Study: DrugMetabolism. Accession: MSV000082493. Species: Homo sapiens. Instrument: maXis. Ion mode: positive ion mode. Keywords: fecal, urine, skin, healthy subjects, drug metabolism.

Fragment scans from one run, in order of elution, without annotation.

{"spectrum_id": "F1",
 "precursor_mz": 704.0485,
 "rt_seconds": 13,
 "peaks": [[644.0120, 100], [645.0150, 19]]}

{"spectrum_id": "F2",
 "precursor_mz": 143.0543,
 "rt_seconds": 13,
 "peaks": [[84.9609, 100], [102.9713, 13], [120.9802, 11], [125.9872, 34], [139.0014, 8]]}

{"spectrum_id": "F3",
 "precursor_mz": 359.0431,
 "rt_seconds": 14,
 "peaks": [[80.9475, 2], [90.9781, 4], [96.9230, 6], [114.8951, 3], [120.0042, 4], [133.1281, 2], [176.0285, 2], [191.0453, 2], [197.9804, 2], [199.9903, 8], [204.0240, 10], [220.9312, 2], [226.0111, 3], [232.9018, 7], [243.9142, 2], [255.0334, 6], [269.0476, 17], [287.0595, 5], [301.0374, 6], [315.0553, 2], [321.7856, 2], [359.0431, 100]]}

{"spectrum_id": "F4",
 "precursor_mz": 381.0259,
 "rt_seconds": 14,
 "peaks": [[80.9482, 6], [196.8699, 13], [198.8636, 15], [199.9899, 12], [203.0173, 7], [203.0540, 100], [206.8945, 11], [207.0170, 5], [216.8766, 5], [224.9245, 4], [255.0312, 7], [256.8190, 6], [269.0508, 6], [276.9218, 5], [322.7375, 4], [337.0297, 4], [381.0256, 55]]}

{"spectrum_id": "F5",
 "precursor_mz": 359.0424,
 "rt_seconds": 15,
 "peaks": [[112.8931, 1], [114.8960, 2], [138.0520, 2], [178.0055, 2], [199.9911, 4], [204.0230, 7], [225.9994, 1], [232.8938, 1], [243.0288, 1], [255.0304, 5], [257.0496, 3], [258.0350, 2], [263.9295, 1], [269.0497, 21], [270.0538, 1], [271.0623, 3], [287.0533, 2], [301.0388, 10], [302.0439, 2], [315.0533, 2], [341.0337, 3], [359.0440, 100]]}

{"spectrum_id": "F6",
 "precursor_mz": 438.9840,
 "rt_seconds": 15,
 "peaks": [[80.9483, 12], [82.9482, 7], [198.8649, 6], [199.9918, 6], [254.8246, 4], [256.8153, 8], [258.8202, 5], [261.0141, 5], [261.0534, 6], [381.0221, 21], [383.0166, 5], [396.9919, 5], [403.0080, 100], [404.0136, 5]]}

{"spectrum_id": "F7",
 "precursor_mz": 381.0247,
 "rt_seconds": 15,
 "peaks": [[80.9493, 14], [82.9476, 14], [191.0432, 10], [196.8656, 8], [198.8619, 7], [199.9953, 12], [200.8571, 8], [203.0528, 100], [204.0557, 11], [206.8963, 7], [208.8913, 4], [214.8916, 8], [225.0134, 4], [226.9828, 5], [241.0127, 5], [255.0297, 13], [298.8660, 5], [309.0015, 7], [323.0176, 7], [337.0383, 10], [338.0360, 5], [381.0295, 32]]}

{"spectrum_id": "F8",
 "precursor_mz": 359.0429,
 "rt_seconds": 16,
 "peaks": [[189.0677, 1], [199.9914, 5], [204.0267, 3], [226.0084, 2], [228.0175, 1], [255.0403, 2], [257.0461, 2], [269.0478, 22], [270.0499, 1], [271.0604, 1], [301.0368, 10], [315.0501, 1], [323.0331, 1], [359.0436, 100]]}

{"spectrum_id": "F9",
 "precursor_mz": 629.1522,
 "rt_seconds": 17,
 "peaks": [[315.0816, 11], [337.0618, 100], [338.0634, 14], [629.1562, 7]]}

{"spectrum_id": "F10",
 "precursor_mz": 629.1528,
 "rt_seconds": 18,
 "peaks": [[315.0811, 12], [337.0611, 100], [338.0636, 11], [629.1477, 8]]}

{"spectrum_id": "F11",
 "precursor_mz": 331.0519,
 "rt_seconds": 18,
 "peaks": [[96.9230, 5], [121.9885, 3], [125.1086, 3], [172.0273, 4], [185.0222, 3], [207.0432, 5], [211.0738, 3], [213.0590, 3], [216.0204, 4], [217.0218, 3], [225.0569, 18], [235.0992, 3], [243.0709, 6], [244.0736, 3], [269.0443, 11], [270.0519, 3], [277.0782, 7], [287.0510, 21], [288.0540, 4], [305.0636, 15], [306.0685, 5], [331.0555, 100]]}

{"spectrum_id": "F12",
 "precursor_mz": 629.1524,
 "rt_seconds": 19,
 "peaks": [[315.0777, 14], [337.0618, 100], [338.0649, 13], [629.1548, 10]]}

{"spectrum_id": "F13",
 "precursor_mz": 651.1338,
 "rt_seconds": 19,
 "peaks": [[269.0461, 10], [315.0797, 100], [316.0809, 11], [359.0426, 81], [360.0440, 12], [403.0101, 5], [651.1379, 27]]}

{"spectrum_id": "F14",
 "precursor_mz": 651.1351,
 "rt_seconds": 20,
 "peaks": [[269.0458, 4], [315.0802, 100], [316.0823, 12], [359.0425, 54], [360.0430, 10], [651.1365, 15]]}

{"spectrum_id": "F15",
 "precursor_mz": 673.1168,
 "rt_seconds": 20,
 "peaks": [[199.9915, 3], [269.0454, 3], [315.0791, 48], [316.0823, 3], [337.0585, 38], [337.1048, 3], [338.0644, 9], [359.0445, 5], [360.0634, 3], [375.0062, 4], [381.0207, 28], [382.0355, 8], [396.9958, 3], [403.0125, 3], [420.9793, 3], [454.9610, 3], [490.0213, 4], [494.9662, 4], [602.9017, 3], [660.0424, 3], [671.0988, 3], [673.1154, 100]]}

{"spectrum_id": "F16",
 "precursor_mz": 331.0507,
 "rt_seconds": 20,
 "peaks": [[147.0343, 2], [167.0475, 3], [179.9470, 3], [180.0101, 2], [183.0454, 3], [199.0753, 5], [203.0410, 3], [211.0829, 3], [214.0126, 3], [225.0520, 3], [232.0519, 3], [234.9807, 3], [243.0658, 15], [251.0313, 3], [261.0733, 11], [269.0421, 3], [287.0562, 15], [288.0576, 3], [295.0639, 3], [305.0648, 10], [323.0094, 3], [331.0515, 100]]}

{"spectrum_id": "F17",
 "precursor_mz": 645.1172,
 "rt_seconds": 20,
 "peaks": [[331.0487, 4], [353.0297, 100], [354.0337, 13], [355.0368, 5], [359.0397, 9], [371.0391, 6], [645.1240, 22]]}

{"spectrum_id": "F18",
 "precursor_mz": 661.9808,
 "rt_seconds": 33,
 "peaks": [[340.0410, 7], [460.1061, 6], [538.6491, 10], [566.9773, 10], [567.4890, 11], [579.9696, 9], [583.4920, 10], [622.0245, 29], [622.0701, 5], [650.0674, 9], [659.9869, 100], [661.9855, 16]]}

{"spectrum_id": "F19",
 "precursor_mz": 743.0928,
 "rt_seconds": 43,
 "peaks": [[149.9367, 10], [448.0375, 9], [519.9227, 8], [524.0072, 8], [530.6967, 8], [540.0588, 10], [555.0408, 7], [557.9208, 9], [630.8271, 8], [643.9765, 15], [644.0167, 100], [648.3207, 8], [657.8832, 10], [662.8488, 6], [664.0280, 12], [668.8425, 5], [679.0239, 12], [695.7921, 7], [700.2221, 12], [705.9894, 8]]}

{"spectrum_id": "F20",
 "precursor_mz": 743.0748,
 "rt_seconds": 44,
 "peaks": [[122.0620, 15], [138.9104, 7], [210.0566, 11], [244.8705, 11], [351.1181, 11], [359.9117, 9], [420.8051, 6], [446.0306, 7], [466.0599, 8], [576.6492, 9], [586.8141, 7], [588.7924, 8], [590.8233, 6], [592.9358, 8], [638.7559, 6], [644.0087, 100], [645.0333, 6], [664.7568, 8], [666.5646, 8], [703.9339, 6], [705.9739, 6], [724.0078, 6]]}

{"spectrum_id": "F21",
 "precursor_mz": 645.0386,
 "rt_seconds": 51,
 "peaks": [[157.0501, 86], [236.9213, 69], [300.8542, 83], [318.8404, 100], [396.9863, 94], [416.8499, 60], [470.8777, 71], [478.9839, 86], [524.8956, 80], [529.0219, 80], [553.7623, 69], [569.9053, 94], [574.7877, 46], [584.8615, 94], [637.5663, 46]]}

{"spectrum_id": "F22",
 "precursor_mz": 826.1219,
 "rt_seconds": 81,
 "peaks": [[175.0403, 9], [205.0968, 46], [206.1049, 18], [234.1097, 8], [250.0693, 10], [289.9390, 9], [498.1161, 10], [502.8650, 9], [523.9673, 8], [540.0028, 10], [622.0261, 100], [623.0269, 20], [624.0357, 10], [644.0071, 6], [646.0198, 15], [649.8860, 10], [676.0519, 11], [714.8266, 8], [747.8716, 9], [749.5307, 6], [753.1506, 11], [775.2277, 8]]}

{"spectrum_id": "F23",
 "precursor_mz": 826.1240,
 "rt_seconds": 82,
 "peaks": [[80.9460, 8], [187.0736, 6], [188.0715, 21], [204.0630, 5], [205.0670, 5], [205.0963, 15], [222.0558, 6], [270.9921, 4], [285.9502, 5], [435.0889, 5], [470.9144, 5], [617.0659, 4], [622.0286, 100], [622.2347, 6], [623.0552, 20], [623.1263, 5], [624.0266, 7], [644.0130, 5], [662.1437, 6], [691.9271, 5], [695.9823, 4], [809.7632, 6]]}

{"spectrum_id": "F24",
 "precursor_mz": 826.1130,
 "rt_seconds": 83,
 "peaks": [[146.0583, 5], [175.0356, 5], [188.0674, 10], [203.0431, 6], [205.0992, 34], [206.0979, 6], [207.1035, 6], [560.9821, 6], [622.0296, 100], [623.0427, 15], [643.9914, 7], [681.1151, 4], [684.3871, 7], [698.3312, 5], [719.9042, 5], [739.5008, 6], [755.4833, 4], [770.8255, 5]]}

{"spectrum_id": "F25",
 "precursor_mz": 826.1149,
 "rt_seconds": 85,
 "peaks": [[188.0730, 9], [205.0969, 20], [206.0975, 5], [207.0217, 6], [385.0411, 4], [433.0246, 4], [540.0307, 4], [621.9680, 4], [622.0305, 100], [623.0342, 22], [644.0043, 6], [696.5117, 4], [706.3879, 4]]}

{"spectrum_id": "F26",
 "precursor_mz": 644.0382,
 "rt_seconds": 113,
 "peaks": [[198.9562, 83], [221.0465, 76], [276.9129, 43], [297.0271, 64], [362.8637, 45], [386.9436, 83], [393.1747, 52], [408.9102, 64], [459.9503, 45], [468.1053, 55], [484.8960, 91], [489.1947, 55], [537.9940, 100], [581.8027, 55], [622.8081, 79]]}

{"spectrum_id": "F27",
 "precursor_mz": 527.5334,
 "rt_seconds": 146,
 "peaks": [[86.0991, 44], [136.0786, 46], [175.0686, 66], [232.9877, 44], [255.1259, 78], [295.1357, 53], [331.9359, 81], [367.1687, 51], [401.9647, 44], [402.2186, 100], [416.1826, 51], [443.2390, 56], [452.2384, 97], [466.9102, 76], [468.9014, 44], [469.2272, 59], [470.2497, 71], [471.2669, 64], [471.7428, 59], [509.2477, 73], [521.5643, 76], [523.0352, 59]]}

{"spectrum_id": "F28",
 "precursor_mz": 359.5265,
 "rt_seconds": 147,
 "peaks": [[86.0608, 10], [112.0886, 9], [114.0852, 10], [120.0821, 100], [121.0797, 8], [157.1045, 6], [158.0941, 7], [158.1102, 8], [159.0936, 8], [171.0750, 17], [175.1202, 27], [195.1116, 27], [210.1238, 27], [211.1300, 11], [217.1329, 16], [254.1618, 17], [305.1497, 7], [306.6694, 10], [307.1536, 7], [322.1906, 23], [329.6657, 9], [353.8547, 14]]}

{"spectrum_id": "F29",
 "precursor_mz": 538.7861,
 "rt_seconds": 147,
 "peaks": [[157.1039, 7], [235.0806, 6], [251.1028, 7], [259.0118, 6], [270.9447, 7], [305.1667, 8], [335.1624, 7], [347.6839, 7], [360.0968, 6], [372.8617, 11], [402.2110, 10], [430.8414, 6], [446.9856, 8], [461.2425, 12], [469.9359, 6], [471.8837, 7], [474.2318, 7], [504.4890, 7], [530.2926, 6], [531.2471, 7], [536.6254, 10], [538.7859, 100]]}

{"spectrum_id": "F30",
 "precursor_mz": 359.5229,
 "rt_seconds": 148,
 "peaks": [[80.9426, 7], [86.0612, 12], [120.0822, 100], [121.0843, 7], [157.1037, 11], [159.0941, 7], [175.1203, 15], [195.1130, 12], [217.1328, 11], [237.1363, 6], [251.2364, 10], [254.1604, 29], [256.1652, 8], [263.1541, 11], [273.1441, 12], [278.9980, 6], [286.1484, 7], [291.9765, 9], [322.1931, 12], [340.2080, 7], [353.8560, 9], [355.1888, 10]]}

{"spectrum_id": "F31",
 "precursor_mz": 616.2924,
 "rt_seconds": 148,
 "peaks": [[139.0507, 39], [169.1102, 39], [211.9628, 33], [235.1032, 34], [246.9250, 47], [263.9973, 40], [274.1038, 37], [353.9732, 33], [436.8309, 35], [443.2366, 34], [461.1779, 46], [478.7583, 100], [478.8407, 36], [534.8018, 72], [540.0073, 52], [554.6003, 48], [591.8098, 37], [599.3312, 34], [604.9460, 35], [608.8343, 71], [610.2950, 54], [610.6298, 39]]}

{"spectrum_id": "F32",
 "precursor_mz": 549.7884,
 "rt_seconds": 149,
 "peaks": [[110.0733, 8], [158.1014, 5], [159.0919, 8], [160.0941, 5], [162.0481, 5], [169.0745, 6], [251.1343, 5], [271.1709, 4], [273.9546, 5], [288.1333, 7], [293.0260, 6], [296.1495, 13], [307.1002, 5], [324.1489, 8], [442.2085, 5], [466.0560, 5], [469.9817, 4], [481.7655, 5], [491.9737, 9], [531.9384, 4], [541.7814, 5], [549.7847, 100]]}

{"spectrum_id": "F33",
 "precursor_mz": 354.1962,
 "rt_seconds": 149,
 "peaks": [[116.0735, 6], [120.0814, 100], [121.0830, 10], [141.1172, 8], [157.0993, 13], [175.1210, 28], [190.0881, 6], [192.1126, 7], [194.1288, 6], [195.1117, 14], [209.1384, 10], [210.1255, 32], [217.1348, 8], [237.1315, 14], [254.1607, 22], [278.1505, 10], [293.0104, 12], [305.1601, 15], [322.1855, 31], [348.1902, 9], [348.8543, 7], [351.2092, 8]]}

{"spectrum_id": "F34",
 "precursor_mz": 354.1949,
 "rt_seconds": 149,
 "peaks": [[120.0811, 100], [121.0844, 12], [157.1054, 12], [158.0931, 5], [162.1149, 6], [175.1187, 31], [190.0964, 7], [194.1303, 7], [195.1114, 16], [209.1420, 4], [210.1248, 25], [217.1342, 14], [237.1397, 6], [254.1580, 22], [264.1560, 11], [293.0129, 6], [299.1613, 7], [305.1639, 8], [321.6711, 12], [322.1854, 25], [348.1864, 12], [351.2089, 5]]}

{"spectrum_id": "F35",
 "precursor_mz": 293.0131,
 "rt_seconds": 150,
 "peaks": [[160.0634, 24], [161.0666, 7], [190.1252, 12], [224.9745, 7], [226.9542, 5], [235.0682, 7], [236.9633, 4], [287.1176, 6], [291.1635, 6], [293.0164, 100]]}

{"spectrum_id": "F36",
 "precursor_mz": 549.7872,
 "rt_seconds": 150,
 "peaks": [[110.0714, 29], [130.0665, 9], [159.0893, 10], [166.0804, 8], [170.0600, 11], [195.0803, 9], [225.1031, 8], [251.1339, 10], [272.1592, 9], [296.1674, 12], [306.1174, 11], [324.1450, 16], [325.1324, 10], [357.1396, 11], [376.9668, 13], [401.2887, 13], [413.2411, 8], [476.7603, 8], [509.5704, 9], [531.0334, 10], [537.7650, 9], [549.7921, 100]]}

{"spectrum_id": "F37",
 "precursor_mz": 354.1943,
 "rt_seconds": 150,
 "peaks": [[120.0816, 100], [121.0829, 18], [157.1091, 13], [158.0990, 9], [167.1195, 11], [175.1202, 35], [176.1178, 11], [177.1026, 10], [195.1146, 17], [210.1242, 41], [217.1335, 29], [237.1303, 8], [245.1315, 8], [254.1624, 35], [288.1540, 10], [299.1539, 9], [305.1575, 11], [321.6773, 30], [322.1889, 45], [324.1865, 8], [348.1891, 21], [351.2182, 10]]}

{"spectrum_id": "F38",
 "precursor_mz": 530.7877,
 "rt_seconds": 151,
 "peaks": [[175.1208, 6], [209.0585, 5], [213.1479, 6], [237.1367, 4], [237.8598, 4], [263.1446, 4], [312.6660, 5], [314.9960, 4], [361.6901, 4], [362.1315, 4], [372.8075, 6], [402.9425, 4], [405.6913, 4], [408.8020, 4], [412.9200, 4], [421.4957, 4], [442.9916, 4], [452.7463, 5], [458.2386, 8], [472.8784, 4], [522.2715, 5], [530.7858, 100]]}

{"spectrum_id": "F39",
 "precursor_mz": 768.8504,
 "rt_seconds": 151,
 "peaks": [[162.0860, 9], [175.1187, 16], [187.0699, 22], [246.0867, 8], [274.0994, 14], [282.1841, 10], [313.1140, 14], [358.1251, 8], [445.2482, 18], [456.1477, 9], [460.1693, 9], [574.2996, 11], [596.2075, 9], [645.3422, 27], [646.3267, 14], [675.8170, 14], [737.3817, 9], [758.4175, 22], [759.4155, 18], [760.3309, 12], [760.8536, 9], [768.8525, 100]]}

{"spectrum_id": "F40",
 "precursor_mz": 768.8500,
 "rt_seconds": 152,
 "peaks": [[187.0728, 8], [256.0930, 4], [274.1086, 6], [341.1186, 5], [344.6638, 4], [414.1649, 5], [442.1679, 4], [445.2563, 12], [451.0699, 4], [574.3050, 11], [575.2977, 5], [632.3031, 4], [645.3303, 20], [646.3383, 7], [675.8018, 4], [675.8806, 4], [733.8482, 3], [758.4139, 11], [759.4305, 5], [760.3331, 4], [761.4279, 4], [768.8502, 100]]}

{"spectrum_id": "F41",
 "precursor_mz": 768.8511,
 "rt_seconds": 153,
 "peaks": [[175.1217, 18], [187.0706, 36], [266.7523, 13], [274.1088, 12], [322.3681, 10], [332.1930, 10], [353.1945, 10], [396.2293, 15], [445.2592, 22], [446.1550, 13], [460.1810, 11], [506.1790, 11], [515.0144, 12], [585.7856, 11], [598.0858, 15], [645.3362, 27], [646.3458, 15], [665.3538, 13], [676.8143, 13], [677.3243, 15], [756.3096, 15], [768.8548, 100]]}

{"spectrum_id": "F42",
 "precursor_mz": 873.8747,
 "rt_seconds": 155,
 "peaks": [[184.0708, 6], [213.0988, 6], [214.1166, 6], [226.9514, 7], [238.0798, 6], [244.1234, 6], [270.1039, 6], [274.0973, 6], [337.1467, 7], [416.2113, 6], [440.2357, 6], [527.2679, 10], [638.3121, 6], [710.7713, 6], [729.5919, 7], [741.3310, 6], [770.9812, 7], [865.3633, 11], [865.8754, 8], [870.9436, 9], [871.0034, 6], [873.8787, 100]]}

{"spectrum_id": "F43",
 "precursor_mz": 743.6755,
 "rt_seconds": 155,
 "peaks": [[168.0587, 40], [207.1221, 51], [239.0865, 41], [240.1385, 54], [300.1940, 38], [408.1537, 60], [422.7061, 37], [497.2079, 68], [498.1795, 43], [551.5204, 72], [636.1895, 37], [649.1055, 58], [651.8340, 40], [654.6650, 54], [680.3583, 38], [699.5616, 39], [720.8729, 37], [726.0479, 40], [737.9992, 58], [738.7730, 41], [741.3424, 38], [743.6753, 100]]}

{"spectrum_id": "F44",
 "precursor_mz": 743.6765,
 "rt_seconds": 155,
 "peaks": [[129.1007, 30], [136.0749, 27], [186.0622, 37], [240.1324, 100], [265.0608, 28], [309.1536, 27], [328.0757, 31], [462.1580, 26], [483.2713, 32], [491.7740, 27], [580.0625, 27], [600.2571, 30], [644.0258, 47], [667.1688, 35], [680.8605, 58], [681.0984, 27], [685.8348, 30], [693.6450, 31], [728.2162, 28], [731.9991, 44], [737.6546, 31], [737.9974, 27]]}

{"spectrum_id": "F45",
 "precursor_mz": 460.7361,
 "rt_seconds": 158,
 "peaks": [[120.0859, 5], [185.0912, 6], [236.1609, 5], [237.0919, 5], [263.1393, 100], [264.1445, 20], [307.1675, 7], [320.6640, 5], [321.1635, 5], [342.1563, 5], [350.1799, 17], [369.1904, 7], [387.2104, 4], [392.0282, 4], [408.2116, 4], [424.2296, 8], [451.7354, 10], [452.2331, 4], [460.7369, 24]]}

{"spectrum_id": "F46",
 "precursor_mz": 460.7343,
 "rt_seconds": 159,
 "peaks": [[120.0812, 6], [157.0974, 4], [167.0824, 4], [263.1390, 100], [264.1426, 10], [320.6664, 6], [350.1686, 13], [355.1889, 5], [364.1981, 6], [369.6871, 5], [378.1938, 7], [379.1962, 5], [451.7188, 4], [456.2269, 4], [460.7307, 16]]}

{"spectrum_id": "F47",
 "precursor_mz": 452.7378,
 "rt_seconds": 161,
 "peaks": [[157.1033, 5], [254.1608, 8], [263.1389, 100], [264.1447, 9], [313.1660, 5], [321.6726, 5], [350.1745, 12], [351.1771, 5], [361.1936, 11], [370.1990, 16], [370.6915, 6], [371.1987, 7], [408.2332, 6], [443.7239, 8], [452.7350, 22]]}

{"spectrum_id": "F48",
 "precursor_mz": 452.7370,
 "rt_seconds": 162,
 "peaks": [[120.0790, 5], [166.0884, 5], [195.1115, 4], [254.1637, 4], [263.1388, 100], [264.1424, 21], [312.6669, 4], [321.6747, 5], [350.1684, 13], [361.1938, 5], [370.1958, 11], [370.7031, 4], [443.7362, 6], [452.7366, 17]]}

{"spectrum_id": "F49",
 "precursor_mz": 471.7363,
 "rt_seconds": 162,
 "peaks": [[86.0975, 89], [121.0296, 14], [132.1022, 100], [133.1074, 13], [169.0710, 13], [197.0983, 13], [217.1062, 15], [260.1184, 13], [316.0441, 14], [320.1175, 14], [324.1223, 13], [324.1434, 19], [352.8103, 17], [370.2156, 15], [375.1609, 13], [393.0359, 18], [428.1790, 14], [435.1855, 23], [449.3008, 17], [456.5093, 13], [456.7085, 30], [457.1902, 15]]}

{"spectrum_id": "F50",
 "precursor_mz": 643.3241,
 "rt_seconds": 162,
 "peaks": [[173.0976, 12], [173.1297, 100], [174.1311, 20], [201.0911, 19], [201.1210, 39], [263.1393, 19], [273.1688, 14], [280.1717, 12], [308.1725, 12], [314.1649, 12], [366.1748, 14], [373.2122, 14], [524.1500, 13], [526.3998, 16], [541.2076, 13], [560.7995, 13], [576.6251, 23], [598.9977, 12], [602.0170, 13], [625.8312, 18], [626.3180, 14], [643.3196, 15]]}

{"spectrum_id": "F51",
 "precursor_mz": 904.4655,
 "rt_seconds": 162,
 "peaks": [[139.0504, 5], [209.1398, 8], [226.1150, 4], [254.1654, 7], [371.2162, 4], [375.1801, 8], [408.2283, 7], [490.5040, 4], [622.2383, 7], [653.0139, 4], [702.7421, 4], [730.7971, 6], [749.2294, 4], [749.3694, 4], [796.3730, 5], [825.9049, 4], [856.7715, 5], [858.4573, 4], [890.6517, 5], [901.8226, 4], [902.8648, 4], [904.4700, 100]]}

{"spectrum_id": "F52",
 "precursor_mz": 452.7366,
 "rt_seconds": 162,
 "peaks": [[120.0803, 8], [237.1338, 4], [263.1396, 100], [264.1406, 13], [312.6690, 5], [321.6723, 10], [350.1704, 12], [361.1945, 7], [370.1985, 22], [370.7025, 5], [408.2317, 12], [452.7374, 25]]}

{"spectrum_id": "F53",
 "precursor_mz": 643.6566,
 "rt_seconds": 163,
 "peaks": [[120.0764, 32], [173.1276, 100], [175.1154, 27], [182.0402, 36], [197.0171, 27], [201.1228, 59], [210.1263, 57], [306.9164, 32], [322.1892, 59], [402.2087, 25], [461.1809, 26], [478.2748, 38], [497.3401, 27], [508.8553, 25], [516.3003, 38], [537.2701, 29], [564.4468, 34], [580.3154, 31], [583.9341, 33], [607.1600, 28], [618.9690, 25], [632.6499, 50]]}

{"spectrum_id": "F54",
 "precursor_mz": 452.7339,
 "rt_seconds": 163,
 "peaks": [[121.0893, 6], [223.1025, 9], [233.0172, 6], [238.1331, 5], [263.1392, 100], [264.1420, 31], [265.1451, 6], [307.1383, 5], [313.0462, 6], [321.6704, 10], [322.1456, 6], [322.1718, 15], [347.1775, 5], [350.1751, 10], [355.1874, 6], [361.1960, 5], [362.2027, 5], [370.1972, 20], [393.0720, 5], [443.7227, 5], [444.2342, 6], [452.7351, 28]]}

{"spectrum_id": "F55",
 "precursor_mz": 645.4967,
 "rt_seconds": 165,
 "peaks": [[159.0910, 46], [181.0562, 55], [253.1397, 55], [265.1483, 50], [293.1627, 51], [329.2158, 60], [342.7074, 100], [347.0388, 51], [408.9284, 51], [429.7143, 63], [434.2667, 42], [494.9138, 45], [496.8127, 54], [500.2658, 53], [542.9805, 56], [550.1038, 44], [573.7675, 65], [584.0131, 56], [586.1282, 59], [586.8458, 59], [637.5109, 44], [637.7153, 51]]}

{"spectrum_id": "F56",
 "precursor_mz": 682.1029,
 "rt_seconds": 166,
 "peaks": [[110.0713, 24], [134.0701, 14], [155.0832, 35], [254.1512, 48], [263.1402, 19], [312.1519, 15], [314.1583, 13], [399.2265, 12], [448.7614, 14], [450.7203, 15], [483.9833, 20], [499.2910, 19], [540.8331, 15], [544.3146, 14], [555.3302, 17], [579.0124, 13], [582.2753, 13], [631.8670, 12], [662.7505, 13], [664.3901, 15], [676.7703, 12], [682.0992, 100]]}

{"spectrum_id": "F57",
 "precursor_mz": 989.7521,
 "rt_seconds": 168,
 "peaks": [[140.0648, 5], [215.1132, 6], [246.9176, 5], [279.1173, 6], [323.0096, 7], [492.2375, 6], [631.3334, 5], [632.3331, 5], [644.0143, 14], [652.3270, 5], [661.7471, 5], [697.1890, 6], [714.9238, 6], [770.8393, 5], [793.0269, 6], [796.4325, 6], [824.8516, 10], [838.0013, 5], [877.3456, 6], [924.8162, 6], [928.6190, 5], [989.7405, 100]]}

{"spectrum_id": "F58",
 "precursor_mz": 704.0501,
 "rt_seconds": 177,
 "peaks": [[83.0194, 8], [202.9287, 6], [220.0384, 6], [229.0709, 9], [270.9814, 10], [434.9097, 8], [445.1444, 7], [456.7106, 5], [542.9604, 6], [556.7478, 5], [585.8721, 10], [587.2321, 5], [595.8063, 7], [602.0207, 5], [603.8420, 6], [644.0156, 100], [645.0217, 17], [646.0400, 9], [648.7578, 8], [658.7891, 6], [684.8408, 7], [701.4856, 7]]}

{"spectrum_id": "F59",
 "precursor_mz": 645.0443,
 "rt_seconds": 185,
 "peaks": [[136.0786, 71], [160.0748, 65], [232.9273, 38], [255.0409, 100], [284.8519, 85], [311.9557, 62], [317.0758, 44], [340.9251, 50], [351.9172, 54], [366.1963, 48], [391.0828, 79], [434.3456, 60], [440.8053, 46], [466.8154, 71], [466.9029, 50], [484.5501, 38], [511.4003, 63], [530.7885, 56], [549.9280, 44], [582.9298, 38], [596.8602, 42], [625.2931, 44]]}

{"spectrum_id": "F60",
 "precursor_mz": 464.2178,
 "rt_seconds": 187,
 "peaks": [[80.9505, 7], [84.9617, 11], [203.0729, 18], [204.0720, 7], [232.9276, 10], [272.2034, 7], [288.1448, 8], [297.1260, 14], [332.1757, 8], [374.1642, 10], [378.0183, 14], [378.9643, 8], [399.0703, 7], [404.1893, 10], [417.0246, 14], [419.0215, 10], [464.2128, 100]]}

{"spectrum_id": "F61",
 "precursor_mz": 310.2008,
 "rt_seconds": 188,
 "peaks": [[85.0292, 27], [121.0943, 8], [123.0119, 8], [132.9848, 6], [149.0968, 8], [175.0378, 8], [190.8510, 4], [192.9194, 6], [198.9287, 6], [200.1031, 6], [243.0900, 5], [254.9386, 10], [265.0467, 4], [291.1699, 6], [302.9478, 6], [310.2038, 100]]}

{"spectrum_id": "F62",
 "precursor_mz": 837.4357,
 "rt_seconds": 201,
 "peaks": [[146.1931, 13], [187.1465, 54], [215.1436, 32], [226.1555, 13], [254.1627, 16], [257.1236, 19], [272.1772, 13], [278.1207, 14], [316.2045, 13], [328.2175, 31], [343.2071, 100], [344.2086, 32], [345.1954, 14], [376.1621, 12], [427.2848, 22], [505.2751, 16], [576.3669, 15], [616.3438, 14], [703.4038, 17], [713.3797, 20], [761.4114, 15], [833.1877, 20]]}

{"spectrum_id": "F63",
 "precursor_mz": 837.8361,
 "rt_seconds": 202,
 "peaks": [[120.0809, 9], [187.1448, 33], [213.1618, 14], [215.1406, 48], [217.1348, 9], [245.1308, 10], [247.1440, 16], [257.1258, 10], [272.1727, 10], [328.2219, 18], [343.2075, 100], [344.2124, 11], [376.1790, 14], [427.2952, 12], [476.2709, 8], [489.2657, 10], [504.2435, 7], [505.2742, 9], [506.2418, 7], [578.3229, 8], [793.4086, 10], [837.8426, 29]]}
